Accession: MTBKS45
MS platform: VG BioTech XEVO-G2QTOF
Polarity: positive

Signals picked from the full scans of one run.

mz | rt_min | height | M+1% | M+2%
130.052 | 1.71 | 3.3e2 | - | -
175.125 | 1.71 | 3.1e2 | - | -
664.121 | 1.72 | 5.2e2 | - | -
524.057 | 1.72 | 2.7e2 | - | -
664.120 | 1.73 | 4.6e2 | - | -
428.042 | 1.73 | 2.8e2 | - | -
438.063 | 1.73 | 4.7e2 | - | -
325.076 | 1.73 | 4.5e2 | - | -
476.011 | 1.73 | 4.4e2 | - | -
398.054 | 1.73 | 2.9e2 | - | -
244.130 | 1.74 | 2.7e2 | - | -
411.026 | 1.74 | 2.7e2 | - | -
130.032 | 1.74 | 6.0e2 | - | -
438.057 | 1.74 | 5.9e2 | 25 | -
325.080 | 1.74 | 4.8e2 | - | -
476.018 | 1.74 | 2.9e2 | - | -
128.050 | 1.74 | 3.8e2 | - | -
476.004 | 1.74 | 2.9e2 | - | -
308.098 | 1.75 | 4.3e2 | - | -
129.038 | 1.75 | 4.0e2 | - | -
256.125 | 1.76 | 3.2e2 | - | -
308.090 | 1.76 | 4.4e2 | - | -
158.966 | 1.76 | 3.9e2 | - | -
229.159 | 1.76 | 2.9e2 | - | -
769.176 | 1.76 | 2.9e2 | 53 | 37
256.130 | 1.77 | 4.5e2 | - | -
270.096 | 1.78 | 4.5e2 | - | -
124.040 | 1.78 | 4.3e2 | - | -
308.087 | 1.78 | 3.3e2 | - | -
312.133 | 1.78 | 4.1e2 | - | -
229.156 | 1.78 | 3.0e2 | - | -
190.071 | 1.79 | 4.5e2 | - | -
141.959 | 1.79 | 5.0e2 | - | -
172.061 | 1.79 | 5.0e2 | - | -
308.093 | 1.79 | 3.8e2 | - | -
113.965 | 1.80 | 2.8e2 | - | -
147.045 | 1.80 | 4.0e2 | - | -
279.096 | 1.80 | 3.4e2 | - | -
123.044 | 1.80 | 4.0e2 | - | -
196.066 | 1.81 | 3.1e2 | - | -
